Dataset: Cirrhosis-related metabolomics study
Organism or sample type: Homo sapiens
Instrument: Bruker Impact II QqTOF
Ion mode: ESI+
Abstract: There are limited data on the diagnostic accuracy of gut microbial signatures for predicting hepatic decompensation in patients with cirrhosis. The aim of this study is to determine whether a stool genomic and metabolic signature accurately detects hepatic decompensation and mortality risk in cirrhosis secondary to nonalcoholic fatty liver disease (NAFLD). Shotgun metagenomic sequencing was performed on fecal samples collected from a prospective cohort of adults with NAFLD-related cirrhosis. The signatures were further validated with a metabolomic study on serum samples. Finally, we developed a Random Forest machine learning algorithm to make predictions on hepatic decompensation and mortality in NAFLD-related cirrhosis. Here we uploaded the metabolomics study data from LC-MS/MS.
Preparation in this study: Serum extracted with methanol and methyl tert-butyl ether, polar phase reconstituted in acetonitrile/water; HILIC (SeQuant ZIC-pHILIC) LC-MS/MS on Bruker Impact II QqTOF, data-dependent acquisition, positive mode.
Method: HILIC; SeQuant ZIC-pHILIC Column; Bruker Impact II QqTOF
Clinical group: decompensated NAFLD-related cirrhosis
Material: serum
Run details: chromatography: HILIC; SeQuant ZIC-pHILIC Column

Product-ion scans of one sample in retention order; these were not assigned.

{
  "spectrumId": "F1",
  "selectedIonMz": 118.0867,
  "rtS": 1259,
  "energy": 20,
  "mz": [118.0868],
  "rel": [100.0]
}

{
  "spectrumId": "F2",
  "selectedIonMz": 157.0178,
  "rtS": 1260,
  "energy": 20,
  "mz": [98.9757],
  "rel": [100.0]
}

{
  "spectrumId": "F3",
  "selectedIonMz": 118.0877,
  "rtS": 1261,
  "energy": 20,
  "mz": [118.0861],
  "rel": [100.0]
}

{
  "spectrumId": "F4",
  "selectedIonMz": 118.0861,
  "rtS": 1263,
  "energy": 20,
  "mz": [118.0861],
  "rel": [100.0]
}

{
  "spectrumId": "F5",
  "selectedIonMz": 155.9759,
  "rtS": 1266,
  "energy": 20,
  "mz": [98.9758],
  "rel": [100.0]
}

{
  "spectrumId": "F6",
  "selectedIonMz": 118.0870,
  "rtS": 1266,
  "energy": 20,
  "mz": [118.0861],
  "rel": [100.0]
}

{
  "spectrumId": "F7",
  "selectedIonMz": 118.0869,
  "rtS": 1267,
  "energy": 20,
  "mz": [118.0874],
  "rel": [100.0]
}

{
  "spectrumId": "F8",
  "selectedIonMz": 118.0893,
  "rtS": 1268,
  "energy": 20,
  "mz": [118.0857],
  "rel": [100.0]
}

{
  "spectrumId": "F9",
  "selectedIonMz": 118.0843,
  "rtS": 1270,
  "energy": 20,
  "mz": [118.0866],
  "rel": [100.0]
}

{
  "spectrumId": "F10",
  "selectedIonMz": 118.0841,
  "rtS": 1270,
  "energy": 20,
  "mz": [118.0862],
  "rel": [100.0]
}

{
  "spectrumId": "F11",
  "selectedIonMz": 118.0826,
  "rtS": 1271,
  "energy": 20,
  "mz": [118.0862],
  "rel": [100.0]
}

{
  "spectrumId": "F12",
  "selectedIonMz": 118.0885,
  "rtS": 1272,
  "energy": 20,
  "mz": [118.0866],
  "rel": [100.0]
}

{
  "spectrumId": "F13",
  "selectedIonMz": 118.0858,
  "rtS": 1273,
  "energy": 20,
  "mz": [118.0865],
  "rel": [100.0]
}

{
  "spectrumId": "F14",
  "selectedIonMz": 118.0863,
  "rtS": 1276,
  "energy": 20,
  "mz": [118.0862],
  "rel": [100.0]
}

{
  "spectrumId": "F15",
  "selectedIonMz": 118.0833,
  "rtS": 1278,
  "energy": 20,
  "mz": [118.0862],
  "rel": [100.0]
}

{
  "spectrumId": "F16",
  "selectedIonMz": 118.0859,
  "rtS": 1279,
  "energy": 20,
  "mz": [118.0862],
  "rel": [100.0]
}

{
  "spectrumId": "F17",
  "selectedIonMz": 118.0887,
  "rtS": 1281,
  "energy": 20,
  "mz": [118.0867],
  "rel": [100.0]
}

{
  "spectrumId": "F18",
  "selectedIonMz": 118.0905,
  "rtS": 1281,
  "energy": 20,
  "mz": [118.0873],
  "rel": [100.0]
}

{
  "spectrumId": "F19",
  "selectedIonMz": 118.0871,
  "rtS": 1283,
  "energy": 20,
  "mz": [118.0861],
  "rel": [100.0]
}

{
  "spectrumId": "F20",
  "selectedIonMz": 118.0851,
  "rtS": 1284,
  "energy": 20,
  "mz": [118.0862],
  "rel": [100.0]
}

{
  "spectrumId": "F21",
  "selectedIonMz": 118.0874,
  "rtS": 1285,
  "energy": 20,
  "mz": [118.0863],
  "rel": [100.0]
}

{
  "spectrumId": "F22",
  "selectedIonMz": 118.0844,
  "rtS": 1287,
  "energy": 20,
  "mz": [118.0859],
  "rel": [100.0]
}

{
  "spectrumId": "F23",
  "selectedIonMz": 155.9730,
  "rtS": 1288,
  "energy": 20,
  "mz": [98.9753],
  "rel": [100.0]
}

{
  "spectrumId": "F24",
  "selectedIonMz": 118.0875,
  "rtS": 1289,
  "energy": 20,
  "mz": [118.0868],
  "rel": [100.0]
}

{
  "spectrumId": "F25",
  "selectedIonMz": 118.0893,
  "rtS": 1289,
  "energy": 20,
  "mz": [118.0863],
  "rel": [100.0]
}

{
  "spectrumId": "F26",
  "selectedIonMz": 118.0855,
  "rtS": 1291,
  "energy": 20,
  "mz": [118.0864],
  "rel": [100.0]
}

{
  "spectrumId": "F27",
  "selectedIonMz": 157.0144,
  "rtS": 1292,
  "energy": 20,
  "mz": [98.9754,116.9855],
  "rel": [100.0,75.8]
}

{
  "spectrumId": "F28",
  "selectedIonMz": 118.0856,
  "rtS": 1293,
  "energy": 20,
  "mz": [118.0858],
  "rel": [100.0]
}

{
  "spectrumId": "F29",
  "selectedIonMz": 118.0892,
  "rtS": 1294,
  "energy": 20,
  "mz": [118.0862],
  "rel": [100.0]
}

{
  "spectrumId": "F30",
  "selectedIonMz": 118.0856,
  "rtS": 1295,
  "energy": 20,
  "mz": [118.0868],
  "rel": [100.0]
}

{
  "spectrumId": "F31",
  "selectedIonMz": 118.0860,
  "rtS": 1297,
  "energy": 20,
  "mz": [118.0863],
  "rel": [100.0]
}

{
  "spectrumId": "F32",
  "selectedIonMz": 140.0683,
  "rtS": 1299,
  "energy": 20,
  "mz": [83.0221],
  "rel": [100.0]
}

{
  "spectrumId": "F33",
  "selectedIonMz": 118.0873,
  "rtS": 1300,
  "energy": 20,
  "mz": [118.0863],
  "rel": [100.0]
}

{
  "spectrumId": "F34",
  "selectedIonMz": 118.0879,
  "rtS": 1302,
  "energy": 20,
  "mz": [118.0864],
  "rel": [100.0]
}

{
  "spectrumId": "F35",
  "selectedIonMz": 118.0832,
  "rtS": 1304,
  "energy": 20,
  "mz": [118.0855],
  "rel": [100.0]
}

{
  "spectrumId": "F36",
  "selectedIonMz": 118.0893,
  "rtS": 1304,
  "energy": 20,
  "mz": [118.0863],
  "rel": [100.0]
}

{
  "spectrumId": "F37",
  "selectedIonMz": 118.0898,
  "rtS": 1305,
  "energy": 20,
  "mz": [118.0848],
  "rel": [100.0]
}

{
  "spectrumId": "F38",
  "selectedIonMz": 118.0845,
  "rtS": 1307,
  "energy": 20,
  "mz": [118.0867],
  "rel": [100.0]
}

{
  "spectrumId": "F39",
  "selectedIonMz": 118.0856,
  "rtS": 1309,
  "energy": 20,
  "mz": [118.0860],
  "rel": [100.0]
}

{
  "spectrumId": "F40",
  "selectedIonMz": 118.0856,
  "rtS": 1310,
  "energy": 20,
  "mz": [118.0863],
  "rel": [100.0]
}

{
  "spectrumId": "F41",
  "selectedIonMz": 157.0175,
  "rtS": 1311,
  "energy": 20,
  "mz": [98.9751],
  "rel": [100.0]
}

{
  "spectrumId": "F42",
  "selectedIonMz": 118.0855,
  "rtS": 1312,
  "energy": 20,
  "mz": [118.0859],
  "rel": [100.0]
}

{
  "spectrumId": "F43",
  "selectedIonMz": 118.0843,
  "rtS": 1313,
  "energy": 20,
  "mz": [118.0861],
  "rel": [100.0]
}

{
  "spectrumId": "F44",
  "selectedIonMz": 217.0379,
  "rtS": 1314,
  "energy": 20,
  "mz": [98.9751,116.9856],
  "rel": [100.0,24.1]
}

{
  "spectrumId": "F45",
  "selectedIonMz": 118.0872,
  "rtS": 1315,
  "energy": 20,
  "mz": [118.0863],
  "rel": [100.0]
}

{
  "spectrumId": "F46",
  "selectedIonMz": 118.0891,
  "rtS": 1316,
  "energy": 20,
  "mz": [118.0865],
  "rel": [100.0]
}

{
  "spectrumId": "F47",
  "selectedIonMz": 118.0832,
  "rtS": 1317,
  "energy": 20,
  "mz": [118.0857],
  "rel": [100.0]
}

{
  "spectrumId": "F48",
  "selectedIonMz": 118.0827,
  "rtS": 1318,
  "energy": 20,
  "mz": [118.0856],
  "rel": [100.0]
}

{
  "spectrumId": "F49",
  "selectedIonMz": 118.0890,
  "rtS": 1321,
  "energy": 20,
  "mz": [118.0862],
  "rel": [100.0]
}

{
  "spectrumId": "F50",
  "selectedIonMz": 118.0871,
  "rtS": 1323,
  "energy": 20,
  "mz": [118.0863],
  "rel": [100.0]
}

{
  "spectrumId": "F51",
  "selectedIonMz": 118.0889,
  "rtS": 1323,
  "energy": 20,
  "mz": [118.0871],
  "rel": [100.0]
}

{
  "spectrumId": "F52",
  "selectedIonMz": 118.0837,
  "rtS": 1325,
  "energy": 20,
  "mz": [118.0869],
  "rel": [100.0]
}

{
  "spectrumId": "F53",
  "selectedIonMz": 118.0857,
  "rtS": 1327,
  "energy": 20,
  "mz": [118.0863],
  "rel": [100.0]
}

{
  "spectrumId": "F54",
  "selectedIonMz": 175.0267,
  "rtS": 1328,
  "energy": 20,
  "mz": [118.0859],
  "rel": [100.0]
}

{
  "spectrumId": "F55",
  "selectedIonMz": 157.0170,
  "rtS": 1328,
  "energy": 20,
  "mz": [98.9748,116.9864],
  "rel": [100.0,70.4]
}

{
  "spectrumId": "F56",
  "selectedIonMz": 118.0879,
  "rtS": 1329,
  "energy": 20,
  "mz": [118.0863],
  "rel": [100.0]
}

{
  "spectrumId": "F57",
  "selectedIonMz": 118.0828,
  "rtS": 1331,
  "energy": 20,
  "mz": [118.0860],
  "rel": [100.0]
}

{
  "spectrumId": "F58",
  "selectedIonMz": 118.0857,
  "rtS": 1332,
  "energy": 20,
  "mz": [118.0863],
  "rel": [100.0]
}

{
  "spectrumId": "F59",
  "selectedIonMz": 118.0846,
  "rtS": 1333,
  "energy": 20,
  "mz": [118.0860],
  "rel": [100.0]
}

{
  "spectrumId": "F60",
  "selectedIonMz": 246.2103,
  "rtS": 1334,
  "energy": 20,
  "mz": [246.2056],
  "rel": [100.0]
}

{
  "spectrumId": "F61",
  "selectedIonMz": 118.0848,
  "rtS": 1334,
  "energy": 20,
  "mz": [118.0857],
  "rel": [100.0]
}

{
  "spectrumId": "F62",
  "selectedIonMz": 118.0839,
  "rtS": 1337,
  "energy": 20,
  "mz": [118.0857],
  "rel": [100.0]
}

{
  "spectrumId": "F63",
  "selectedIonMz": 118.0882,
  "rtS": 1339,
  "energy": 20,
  "mz": [118.0865],
  "rel": [100.0]
}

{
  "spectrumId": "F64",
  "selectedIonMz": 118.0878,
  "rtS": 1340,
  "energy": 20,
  "mz": [118.0863],
  "rel": [100.0]
}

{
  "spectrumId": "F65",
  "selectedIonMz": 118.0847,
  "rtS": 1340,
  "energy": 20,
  "mz": [118.0863],
  "rel": [100.0]
}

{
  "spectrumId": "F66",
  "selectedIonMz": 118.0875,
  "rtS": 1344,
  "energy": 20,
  "mz": [118.0866],
  "rel": [100.0]
}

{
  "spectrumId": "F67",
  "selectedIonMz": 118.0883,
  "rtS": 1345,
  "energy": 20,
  "mz": [118.0859],
  "rel": [100.0]
}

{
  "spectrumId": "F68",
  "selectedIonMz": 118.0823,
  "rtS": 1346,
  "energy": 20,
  "mz": [118.0861],
  "rel": [100.0]
}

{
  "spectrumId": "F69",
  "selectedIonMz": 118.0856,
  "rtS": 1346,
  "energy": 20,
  "mz": [118.0864],
  "rel": [100.0]
}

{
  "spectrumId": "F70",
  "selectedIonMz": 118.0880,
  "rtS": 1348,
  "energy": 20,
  "mz": [118.0865],
  "rel": [100.0]
}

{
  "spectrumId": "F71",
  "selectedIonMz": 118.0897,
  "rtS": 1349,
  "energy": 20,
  "mz": [118.0865],
  "rel": [100.0]
}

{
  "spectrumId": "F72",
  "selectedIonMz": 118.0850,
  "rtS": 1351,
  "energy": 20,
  "mz": [118.0859],
  "rel": [100.0]
}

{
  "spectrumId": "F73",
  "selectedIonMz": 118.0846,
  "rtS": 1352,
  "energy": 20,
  "mz": [118.0865],
  "rel": [100.0]
}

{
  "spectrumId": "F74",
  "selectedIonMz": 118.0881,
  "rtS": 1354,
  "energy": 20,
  "mz": [118.0851],
  "rel": [100.0]
}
